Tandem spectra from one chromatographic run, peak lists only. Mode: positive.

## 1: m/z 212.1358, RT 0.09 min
84.0789 (5) 85.0376 (3) 88.1074 (2) 89.0561 (15) 89.1132 (3) 128.0385 (7) 133.0797 (11) 151.0921 (2) 153.0952 (3) 155.0747 (4) 170.0846 (4) 170.1171 (4) 177.1045 (8) 195.1126 (100)

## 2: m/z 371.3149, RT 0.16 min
59.0597 (100) 88.1092 (36) 100.1076 (7) 101.0559 (7) 111.0404 (15) 129.0479 (38) 147.0568 (9) 241.1625 (6) 250.9632 (5) 251.0107 (11) 259.1770 (13) 270.1368 (8) 354.1429 (15) 354.1975 (13)

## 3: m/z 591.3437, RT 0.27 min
89.0556 (95) 133.0799 (100) 177.1049 (52) 327.1861 (31) 371.2038 (36) 375.1916 (33) 578.5485 (48) 580.9155 (43) 582.8074 (65) 585.6285 (35) 587.0590 (58) 587.3091 (60) 587.7227 (66) 588.1319 (32)

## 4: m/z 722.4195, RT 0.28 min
89.0600 (20) 133.0861 (44) 177.1113 (25) 459.2855 (12) 503.3059 (12) 709.3932 (16) 712.1978 (12) 713.8976 (19) 715.8172 (15) 717.9162 (27) 718.1697 (25) 718.8222 (22) 719.4257 (12) 722.4263 (100)

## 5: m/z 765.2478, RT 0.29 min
89.0607 (29) 133.0854 (67) 177.1130 (35) 459.2816 (19) 752.4240 (42) 752.6832 (28) 756.6836 (75) 756.9312 (53) 758.6396 (22) 760.9363 (100) 761.1875 (76) 761.8428 (27) 762.0475 (43) 765.2508 (53)

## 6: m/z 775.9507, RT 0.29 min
89.0607 (28) 133.0860 (55) 177.1124 (30) 419.2253 (18) 763.1855 (19) 763.4291 (35) 764.7714 (21) 767.4353 (44) 767.6871 (57) 770.1149 (41) 770.4472 (43) 771.6936 (68) 771.9411 (78) 775.9490 (100)

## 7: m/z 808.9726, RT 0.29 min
89.0597 (13) 133.0851 (28) 177.1109 (17) 371.2270 (12) 415.2547 (17) 773.9610 (20) 782.4734 (67) 796.1946 (13) 796.4479 (16) 800.4560 (35) 800.7029 (23) 804.7106 (50) 804.9590 (47) 808.9718 (100)

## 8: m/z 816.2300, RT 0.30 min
89.0607 (16) 133.0856 (41) 177.1106 (29) 283.1741 (20) 327.2016 (21) 371.2270 (24) 415.2535 (22) 459.2825 (18) 476.3053 (16) 503.3073 (16) 798.4896 (27) 811.7349 (46) 811.9825 (41) 816.2422 (100)

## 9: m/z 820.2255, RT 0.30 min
89.0599 (18) 133.0861 (45) 177.1129 (26) 807.4512 (29) 809.1307 (16) 811.4609 (36) 811.7067 (39) 811.9646 (20) 814.4758 (41) 814.8081 (21) 815.7206 (35) 815.9710 (74) 816.2294 (34) 820.2281 (100)

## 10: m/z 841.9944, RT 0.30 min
133.0855 (66) 177.1102 (42) 327.2005 (36) 371.2288 (41) 415.2543 (44) 432.2762 (30) 459.2790 (42) 476.3045 (30) 503.3050 (31) 520.3306 (28) 564.3565 (29) 836.1666 (100) 836.5027 (68) 841.9939 (29)

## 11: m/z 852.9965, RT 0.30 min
89.0601 (5) 133.0853 (8) 177.1135 (5) 327.2010 (6) 371.2294 (6) 419.2245 (4) 520.3245 (8) 817.9911 (26) 826.4968 (100) 844.4763 (11) 844.7266 (8) 848.7445 (15) 848.9855 (13) 852.9957 (37)

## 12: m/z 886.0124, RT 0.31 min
133.0851 (62) 177.1110 (40) 327.2001 (35) 371.2272 (41) 415.2545 (37) 432.2766 (36) 459.2764 (31) 476.3031 (46) 503.3065 (28) 520.3296 (27) 564.3570 (37) 608.3815 (26) 880.1901 (100) 880.5273 (66)

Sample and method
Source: Rattus norvegicus
Sample: method: RP LC-QTOF; material: plasma; time: 126 week of age; treatment: untrained control; sex: Male; strain: low capacity runner (LCR)
Title: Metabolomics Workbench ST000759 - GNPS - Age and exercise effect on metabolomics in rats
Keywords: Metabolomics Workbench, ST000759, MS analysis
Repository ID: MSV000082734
